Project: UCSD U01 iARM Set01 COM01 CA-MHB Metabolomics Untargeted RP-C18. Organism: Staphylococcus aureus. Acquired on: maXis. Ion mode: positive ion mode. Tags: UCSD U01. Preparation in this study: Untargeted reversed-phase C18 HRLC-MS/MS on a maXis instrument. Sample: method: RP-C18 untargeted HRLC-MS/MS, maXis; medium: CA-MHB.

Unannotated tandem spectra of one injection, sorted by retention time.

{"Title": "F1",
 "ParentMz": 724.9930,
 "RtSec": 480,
 "mz_values": [87.050],
 "intensity_values": [10000]}

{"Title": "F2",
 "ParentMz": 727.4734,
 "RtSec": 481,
 "mz_values": [87.050, 704.470, 727.475],
 "intensity_values": [1091, 372, 10000]}

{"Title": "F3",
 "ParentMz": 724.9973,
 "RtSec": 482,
 "mz_values": [87.050, 203.134, 721.496],
 "intensity_values": [10000, 3359, 4529]}

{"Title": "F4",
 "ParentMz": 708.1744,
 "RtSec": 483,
 "mz_values": [223.068, 224.068, 225.060, 285.012, 286.015, 287.011, 299.063, 300.064, 301.060, 355.071, 356.073, 357.071, 358.071, 359.032, 360.031, 361.030, 362.031, 373.101, 374.103, 431.090, 432.090, 708.172],
 "intensity_values": [2430, 1294, 1924, 1217, 1291, 1294, 1611, 1700, 2232, 2619, 3615, 4301, 3293, 1127, 1745, 2676, 1760, 1269, 1168, 1428, 1183, 10000]}

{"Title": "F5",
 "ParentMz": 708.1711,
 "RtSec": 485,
 "mz_values": [223.067, 224.068, 225.053, 226.050, 285.013, 287.012, 299.064, 300.066, 301.063, 355.073, 356.073, 357.070, 358.074, 359.030, 360.032, 361.027, 362.031, 372.105, 373.104, 431.084, 432.087, 708.166],
 "intensity_values": [3097, 2043, 3134, 1408, 1698, 1604, 1764, 3397, 3490, 3620, 4582, 6887, 4169, 1502, 3041, 3639, 2248, 1642, 2565, 1464, 1315, 10000]}

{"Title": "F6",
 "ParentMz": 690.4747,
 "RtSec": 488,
 "mz_values": [157.129, 190.909, 686.801, 687.136, 687.477, 687.804, 688.137, 690.474],
 "intensity_values": [388, 448, 1105, 1426, 913, 304, 391, 10000]}

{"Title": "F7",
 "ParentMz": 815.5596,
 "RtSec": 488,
 "mz_values": [117.095, 175.137, 186.131, 215.150, 233.178, 255.159, 815.564],
 "intensity_values": [634, 479, 208, 294, 302, 236, 10000]}

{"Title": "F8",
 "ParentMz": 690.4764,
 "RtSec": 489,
 "mz_values": [157.127, 190.906, 215.171, 355.074, 669.475, 686.812, 687.139, 687.479, 687.801, 688.149, 690.473],
 "intensity_values": [321, 540, 204, 168, 215, 213, 853, 391, 191, 177, 10000]}

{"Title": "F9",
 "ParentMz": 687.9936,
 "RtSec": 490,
 "mz_values": [115.082, 117.096, 157.126, 177.123, 190.905, 447.294, 685.432],
 "intensity_values": [8118, 8440, 9288, 6817, 10000, 6755, 6755]}

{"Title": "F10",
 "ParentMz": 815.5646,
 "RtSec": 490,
 "mz_values": [117.096, 175.137, 186.129, 215.147, 233.177, 291.221, 313.203, 487.323, 815.563],
 "intensity_values": [852, 623, 550, 182, 189, 290, 155, 162, 10000]}

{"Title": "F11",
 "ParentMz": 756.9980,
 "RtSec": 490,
 "mz_values": [87.052, 200.123, 203.128, 756.998],
 "intensity_values": [532, 421, 790, 10000]}

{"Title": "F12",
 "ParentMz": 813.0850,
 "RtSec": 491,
 "mz_values": [117.097, 175.136, 186.128, 215.154, 233.180, 407.303, 563.379, 738.511],
 "intensity_values": [10000, 6816, 3669, 2598, 2695, 2891, 2598, 2566]}

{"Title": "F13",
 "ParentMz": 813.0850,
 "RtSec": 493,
 "mz_values": [117.097, 175.139, 186.126, 215.145, 233.177, 313.202],
 "intensity_values": [10000, 3413, 1818, 1637, 1637, 1859]}

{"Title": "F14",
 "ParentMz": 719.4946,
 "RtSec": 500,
 "mz_values": [99.087, 115.078, 157.125, 177.124, 495.267, 551.329, 607.393, 664.461, 719.494],
 "intensity_values": [215, 311, 405, 240, 263, 342, 453, 300, 10000]}

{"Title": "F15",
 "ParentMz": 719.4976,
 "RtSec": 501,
 "mz_values": [157.126, 371.240, 495.270, 551.278, 551.331, 607.400, 663.450, 719.496],
 "intensity_values": [551, 337, 693, 352, 1135, 1251, 809, 10000]}

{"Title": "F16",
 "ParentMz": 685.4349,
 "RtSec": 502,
 "mz_values": [190.907, 685.435],
 "intensity_values": [344, 10000]}

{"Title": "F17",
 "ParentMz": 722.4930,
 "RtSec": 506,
 "mz_values": [439.214, 495.202, 495.268, 496.271, 551.331, 552.336, 553.345, 607.392, 608.397, 609.401, 663.456, 664.458, 665.459, 685.343, 685.439, 686.444, 719.499, 719.990, 720.502],
 "intensity_values": [582, 394, 4226, 1158, 4241, 1248, 511, 5308, 2271, 652, 5420, 1731, 558, 549, 10000, 1487, 2720, 1698, 638]}

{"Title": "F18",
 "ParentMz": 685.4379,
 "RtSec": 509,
 "mz_values": [609.407, 685.437],
 "intensity_values": [120, 10000]}

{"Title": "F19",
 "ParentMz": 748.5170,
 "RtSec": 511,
 "mz_values": [157.128, 607.399, 663.448, 744.841, 748.515],
 "intensity_values": [743, 397, 338, 363, 10000]}

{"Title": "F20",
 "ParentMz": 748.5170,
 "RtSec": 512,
 "mz_values": [157.127, 748.515],
 "intensity_values": [396, 10000]}

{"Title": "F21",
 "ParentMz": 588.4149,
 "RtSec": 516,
 "mz_values": [186.129, 371.242, 558.019],
 "intensity_values": [6391, 5391, 10000]}

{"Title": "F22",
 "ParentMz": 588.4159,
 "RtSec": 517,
 "mz_values": [117.095, 175.139, 284.812, 558.012],
 "intensity_values": [9061, 10000, 7940, 8406]}

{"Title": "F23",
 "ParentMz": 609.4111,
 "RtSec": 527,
 "mz_values": [606.419, 609.414],
 "intensity_values": [273, 10000]}

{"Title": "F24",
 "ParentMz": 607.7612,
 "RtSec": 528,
 "mz_values": [101.078, 107.974, 117.098, 175.137, 233.180, 437.194, 604.408, 605.418],
 "intensity_values": [2869, 3308, 10000, 5586, 3125, 3381, 4890, 5918]}

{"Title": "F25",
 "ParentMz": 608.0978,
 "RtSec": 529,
 "mz_values": [117.096, 233.179, 605.423],
 "intensity_values": [9609, 4917, 10000]}

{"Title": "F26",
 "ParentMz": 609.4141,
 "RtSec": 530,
 "mz_values": [117.093, 175.135, 233.180, 487.325, 609.415],
 "intensity_values": [197, 218, 182, 169, 10000]}

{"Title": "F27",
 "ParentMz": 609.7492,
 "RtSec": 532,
 "mz_values": [59.055, 117.095, 175.137, 176.138, 186.130, 467.319, 545.375, 563.384, 609.750],
 "intensity_values": [164, 397, 326, 183, 192, 192, 207, 242, 10000]}

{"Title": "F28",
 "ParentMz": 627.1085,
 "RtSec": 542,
 "mz_values": [81.036, 115.081, 117.095, 175.135, 186.127, 223.070, 299.069, 355.073, 542.012, 612.411, 623.040, 624.035, 625.041, 625.332],
 "intensity_values": [875, 875, 1689, 825, 805, 1660, 974, 2356, 1461, 805, 1034, 10000, 964, 855]}

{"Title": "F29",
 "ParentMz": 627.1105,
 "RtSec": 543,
 "mz_values": [117.096, 175.138, 223.069, 355.074, 371.241, 622.429, 623.037, 623.869, 624.037, 625.046, 625.340],
 "intensity_values": [1654, 1170, 1926, 1732, 809, 756, 1152, 721, 10000, 1152, 748]}

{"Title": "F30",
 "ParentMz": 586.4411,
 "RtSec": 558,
 "mz_values": [80.954, 306.131, 362.196, 418.254, 419.246, 474.314, 475.318, 476.314, 530.381, 531.380, 558.010, 586.441],
 "intensity_values": [487, 482, 715, 3687, 720, 10000, 3386, 523, 5996, 2522, 399, 2294]}

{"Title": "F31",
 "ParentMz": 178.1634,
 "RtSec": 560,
 "mz_values": [134.102, 135.106, 148.117, 149.124, 150.128, 178.163],
 "intensity_values": [940, 640, 1545, 10000, 1904, 6436]}

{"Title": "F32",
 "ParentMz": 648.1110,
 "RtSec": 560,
 "mz_values": [81.039, 90.983, 115.080, 117.095, 175.141, 186.128, 233.184, 331.214, 608.421, 609.419, 628.761, 646.433, 648.107],
 "intensity_values": [552, 394, 319, 767, 597, 431, 373, 319, 2567, 917, 357, 344, 10000]}

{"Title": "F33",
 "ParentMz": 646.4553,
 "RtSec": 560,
 "mz_values": [115.079, 117.097, 175.138, 233.179, 313.202, 608.420],
 "intensity_values": [3672, 5181, 4297, 6069, 3333, 10000]}

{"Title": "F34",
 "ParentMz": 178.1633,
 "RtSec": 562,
 "mz_values": [134.101, 135.109, 148.115, 149.125, 150.125, 178.162],
 "intensity_values": [719, 538, 1240, 10000, 922, 4326]}

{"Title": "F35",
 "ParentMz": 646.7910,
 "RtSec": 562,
 "mz_values": [117.096, 175.140, 186.129, 233.177, 244.170, 291.219, 313.203, 389.257, 608.417, 609.426],
 "intensity_values": [8984, 3870, 3586, 2429, 2571, 2485, 2656, 5537, 10000, 4407]}

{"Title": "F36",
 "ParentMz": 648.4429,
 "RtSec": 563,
 "mz_values": [115.080, 117.096, 175.136, 233.181, 255.158, 313.206, 380.253, 438.285, 505.336, 608.426, 621.431, 646.930, 648.444],
 "intensity_values": [156, 744, 244, 240, 152, 173, 150, 194, 177, 450, 171, 344, 10000]}

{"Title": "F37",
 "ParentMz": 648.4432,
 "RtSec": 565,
 "mz_values": [117.096, 175.138, 186.125, 215.146, 233.177, 313.204, 371.237, 389.226, 430.285, 447.294, 487.335, 608.416, 609.428, 646.433, 646.927, 648.444],
 "intensity_values": [267, 381, 221, 144, 291, 126, 142, 124, 126, 179, 131, 370, 123, 225, 165, 10000]}

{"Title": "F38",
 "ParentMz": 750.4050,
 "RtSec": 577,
 "mz_values": [158.969, 216.924, 218.926, 226.956, 352.899, 709.380, 710.384, 711.378, 712.381, 713.382],
 "intensity_values": [257, 731, 200, 679, 278, 10000, 3928, 5254, 1885, 327]}

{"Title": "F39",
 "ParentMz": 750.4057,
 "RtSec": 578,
 "mz_values": [90.983, 158.968, 216.927, 218.925, 226.955, 342.874, 352.899, 709.267, 709.380, 710.384, 711.380, 712.386, 713.382],
 "intensity_values": [197, 302, 920, 205, 967, 152, 225, 255, 10000, 5342, 5068, 1584, 336]}

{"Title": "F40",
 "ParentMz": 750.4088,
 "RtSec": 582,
 "mz_values": [216.930, 226.956, 693.349, 709.381, 710.383, 711.380, 712.383, 713.388],
 "intensity_values": [101, 232, 121, 10000, 4407, 4912, 1595, 301]}

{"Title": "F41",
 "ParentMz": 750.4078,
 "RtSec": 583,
 "mz_values": [693.350, 695.341, 709.381, 710.385, 711.381, 712.383, 713.389, 750.417],
 "intensity_values": [133, 122, 10000, 4836, 4556, 1550, 332, 107]}
